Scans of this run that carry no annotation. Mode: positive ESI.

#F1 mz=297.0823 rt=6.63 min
207.0359 4
209.0113 6
225.0428 36
226.0429 10
227.0293 6
229.0000 7
248.9862 4
265.0189 20
266.0183 5
266.9995 62
268.0005 13
268.9963 10
281.0507 24
282.0526 5
283.0298 100
284.0319 25
285.0268 15

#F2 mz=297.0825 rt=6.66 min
91.0571 6
209.0127 6
223.0312 8
225.0430 49
226.0421 14
227.0265 7
248.9915 8
265.0207 24
266.9984 67
267.9982 14
268.9954 12
281.0521 15
283.0305 100
284.0296 25
285.0262 18

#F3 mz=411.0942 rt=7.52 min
225.0520 10
226.0441 5
227.0396 19
228.0408 5
301.0584 6
302.0565 5
411.0936 100

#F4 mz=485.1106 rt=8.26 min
225.0426 8
300.0602 6
301.0606 11
485.1140 100

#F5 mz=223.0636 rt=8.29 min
190.9989 44
207.0317 37
209.0107 100
211.0092 17

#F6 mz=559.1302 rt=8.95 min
73.0458 1
91.0550 1
93.0533 1
167.0508 1
223.0645 7
224.0655 5
225.0524 7
226.0422 2
227.0406 4
228.0253 1
266.9961 1
281.0529 1
283.0489 1
285.0103 3
286.0099 4
287.0063 5
288.0073 1
299.0632 5
300.0615 4
301.0585 8
302.0624 2
303.0599 1
304.0215 1
355.0705 4
356.0719 6
357.0690 12
358.0718 4
359.0653 2
360.0294 1
361.0236 1
371.0780 1
372.1005 1
373.0992 3
374.0993 1
375.0778 1
559.1320 100

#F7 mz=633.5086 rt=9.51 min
73.0475 8
91.0591 7
223.0628 45
224.0643 16
225.0461 31
226.0467 8
227.0431 12
285.0089 20
286.0104 17
287.0079 32
298.0793 7
299.0595 27
300.0639 24
301.0599 28
302.0581 9
355.0704 50
356.0652 35
357.0674 100
358.0689 30
359.0301 8
359.0688 13
360.0320 15
361.0278 15
362.0274 8
371.1068 6
372.1014 20
373.0998 25
374.0965 13
375.0830 11
411.3457 13
431.0852 13
633.5104 59

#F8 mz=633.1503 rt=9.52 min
73.0472 1
91.0570 2
149.0455 1
167.0559 1
223.0648 10
224.0652 5
225.0475 6
225.0571 6
226.0464 2
227.0420 3
267.0015 2
281.0490 1
282.0536 1
285.0101 6
286.0095 3
287.0094 5
297.0805 1
299.0623 9
300.0624 6
301.0603 10
302.0624 2
355.0693 11
356.0718 10
357.0679 21
358.0699 6
359.0273 3
359.0647 3
360.0286 2
361.0261 5
362.0277 1
371.0992 2
372.1007 2
373.1012 5
374.0960 1
431.0876 2
633.1506 100

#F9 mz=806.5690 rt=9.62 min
86.0975 12
146.9815 100
164.9922 12
184.0735 30
265.2574 5
465.2411 5
467.2543 5
575.4991 6
599.5052 18
600.5088 6
601.5186 16
602.5233 6
603.5309 11
604.5324 7
621.4833 45
622.4958 15
623.5002 36
624.5048 21
625.5167 21
626.5221 7
745.4763 31
746.4804 21
747.4934 35
748.5005 17
749.5014 13
750.5082 7
804.5490 53
806.5684 56

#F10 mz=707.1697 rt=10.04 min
73.0471 2
149.0432 2
167.0548 3
184.0731 2
223.0633 9
224.0654 4
225.0482 3
226.0448 2
227.0397 2
285.0089 6
286.0103 3
287.0073 4
299.0634 9
300.0621 5
301.0593 8
302.0614 2
355.0685 12
356.0703 10
357.0676 18
358.0680 5
359.0295 5
359.0648 2
360.0285 4
361.0270 6
362.0262 2
371.1019 3
372.1030 3
373.0987 4
374.1012 2
375.0794 1
429.0911 2
430.0865 2
431.0869 4
432.0854 1
447.1219 2
707.1697 100

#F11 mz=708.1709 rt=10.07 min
184.0751 42
223.0646 10
224.0618 9
299.0587 8
301.0580 9
356.0722 10
361.0265 9
708.1702 100

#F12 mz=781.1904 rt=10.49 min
149.0464 3
167.0547 4
184.0729 61
185.0775 3
223.0649 10
224.0636 5
225.0547 4
285.0075 6
287.0100 3
297.0845 3
299.0617 13
300.0648 6
301.0585 8
355.0701 24
356.0702 15
357.0686 20
358.0667 5
359.0301 10
359.0636 3
360.0280 7
361.0267 7
371.1010 8
372.1017 6
373.0980 8
374.1042 3
429.0884 4
430.0888 3
431.0888 7
432.0870 2
781.1880 100

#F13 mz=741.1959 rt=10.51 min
73.0469 4
147.0661 4
149.0442 20
150.0450 4
167.0547 37
168.0545 6
221.0840 7
225.0434 22
239.0950 30
240.0965 6
281.0497 14
285.0097 9
299.0616 100
300.0623 28
301.0601 15
341.0176 9
344.9783 13
346.9699 4
355.0701 22
356.0688 7
357.0704 5
359.0291 48
360.0282 19
361.0258 8
415.0387 25
416.0359 9
417.0366 6
429.0885 13
430.0895 5
503.1084 7

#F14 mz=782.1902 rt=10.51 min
184.0730 80
223.0636 5
225.0605 4
286.0111 3
287.0076 4
299.0628 8
300.0620 4
301.0622 7
355.0704 11
356.0710 8
357.0693 15
358.0675 7
359.0283 4
360.0314 4
361.0261 6
362.0257 4
372.1025 4
373.0947 5
782.1890 100

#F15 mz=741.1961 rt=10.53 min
91.0587 6
147.0667 6
149.0455 38
150.0461 6
165.0756 6
167.0552 32
168.0574 8
221.0875 6
225.0426 28
239.0949 29
240.0947 6
241.0917 8
281.0495 19
282.0474 6
285.0081 14
299.0629 100
300.0605 28
301.0613 16
308.2962 5
341.0153 10
342.0214 5
344.9745 24
345.9702 7
355.0692 17
356.0706 7
359.0275 58
360.0301 13
361.0282 8
415.0392 24
416.0359 8
417.0396 5
429.0856 6
475.0067 5
601.5175 7
603.5410 18
604.5461 5

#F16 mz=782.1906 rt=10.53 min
184.0730 100
357.0681 4
782.1886 22

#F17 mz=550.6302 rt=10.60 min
550.6288 100

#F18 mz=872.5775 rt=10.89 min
200.1187 4
475.2870 3
649.4153 3
707.4561 3
850.0750 3
872.5764 100

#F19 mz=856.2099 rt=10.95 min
167.0567 4
223.0630 9
224.0632 5
225.0499 5
227.0393 2
239.0945 2
283.0502 2
285.0088 6
286.0097 5
287.0083 3
297.0838 3
299.0602 12
300.0623 7
301.0607 10
302.0577 2
355.0695 25
356.0707 21
357.0688 30
358.0680 11
359.0307 11
359.0659 5
360.0299 7
361.0265 11
362.0270 4
371.1008 7
372.1010 8
373.1006 11
374.0973 5
375.0891 3
429.0861 4
430.0911 6
431.0872 8
432.0863 5
433.0893 2
447.1173 2
856.2076 100

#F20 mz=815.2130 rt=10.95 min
73.0466 7
91.0596 6
147.0679 10
149.0440 23
167.0559 39
221.0837 10
222.0848 4
225.0419 20
239.0959 69
240.0950 13
266.9945 4
281.0488 15
285.0117 30
286.0123 8
299.0610 67
300.0652 13
301.0615 16
342.0223 5
343.0187 5
344.9769 14
355.0697 100
356.0698 32
357.0691 24
359.0289 43
360.0237 13
361.0267 8
373.0780 8
400.9862 5
415.0382 16
416.0406 13
418.9980 4
420.9853 4
429.0845 10
503.1144 5
645.5458 19
646.5458 6

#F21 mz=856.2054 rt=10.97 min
223.0680 11
225.0607 9
281.0474 7
283.0175 19
285.0126 21
297.0788 8
298.0793 7
299.0660 10
300.0648 19
301.0542 12
355.0692 30
356.0685 24
357.0692 40
358.0710 15
359.0295 11
359.0677 8
360.0289 7
361.0251 9
362.0214 7
371.0977 17
372.1015 13
373.1034 11
374.0874 7
374.1154 9
430.0930 7
431.0881 8
432.0826 7
575.5060 9
856.2070 100

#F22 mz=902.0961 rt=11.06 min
708.4768 2
902.0987 100

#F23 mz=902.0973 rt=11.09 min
359.2039 5
577.5172 6
902.0952 100

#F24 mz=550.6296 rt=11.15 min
550.6285 100

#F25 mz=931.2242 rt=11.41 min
223.0639 5
299.0591 5
300.0611 5
301.0590 6
355.0689 11
356.0699 12
357.0687 12
358.0699 7
360.0283 4
361.0280 7
372.1024 5
373.0973 8
431.0895 4
577.5172 5
929.2263 100
931.2225 67

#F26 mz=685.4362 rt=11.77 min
685.4363 100

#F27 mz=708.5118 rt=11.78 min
439.2009 10
495.2665 67
496.2699 23
497.2736 4
551.3284 96
552.3336 31
553.3329 5
607.3911 100
608.3949 50
609.4001 7
663.4540 83
664.4570 41
665.4605 10

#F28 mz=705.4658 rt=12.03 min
533.3035 6
551.3290 17
607.3970 12
608.3964 8
663.4655 12
690.1285 7
690.4760 15
705.4655 100

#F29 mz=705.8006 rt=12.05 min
452.2824 7
481.7978 5
495.2710 10
551.3319 12
607.3926 12
663.4628 8
690.1221 8
690.4620 9
690.7957 5
705.8012 100

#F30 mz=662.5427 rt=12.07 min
155.1436 12
183.1726 40
439.3786 82
440.3854 26
461.3609 44
462.3647 15
467.4053 11
662.5352 100

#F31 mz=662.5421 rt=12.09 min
183.1746 16
439.3795 93
440.3745 15
461.3614 40
462.3623 16
662.5411 100

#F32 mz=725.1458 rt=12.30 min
481.2997 6
551.3220 5
685.4338 51
686.4393 24
709.4747 5
709.8177 8
725.1479 100

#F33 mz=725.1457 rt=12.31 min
423.2545 5
685.4376 37
686.4498 16
687.4355 6
709.4805 6
721.5164 6
725.1477 100

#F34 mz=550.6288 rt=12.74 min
550.6295 100

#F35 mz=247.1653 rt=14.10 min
106.9912 8
113.9639 12
122.0194 9
125.0014 21
127.0381 7
128.9503 12
130.0070 9
131.9741 17
132.0010 13
140.9510 8
141.9571 62
143.9957 11
145.0362 8
146.9596 7
148.0175 14
150.0132 44
157.9747 8
158.0021 35
158.9601 14
159.9680 100
160.9709 9
161.9677 7
163.9395 7
176.0130 31
176.9718 14
177.9781 15
181.0719 14
181.9491 10
182.9505 7
182.9843 9
186.9552 15
194.1153 7
195.0853 15
204.9650 17
211.1433 13
245.1274 7

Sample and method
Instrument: maXis
Method: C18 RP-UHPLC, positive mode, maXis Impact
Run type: blank
Dataset: GFOP - Food - Plate23 candy complex
Keywords: Global FoodOmics, GFOP, food, candy, complex foods, metabolome
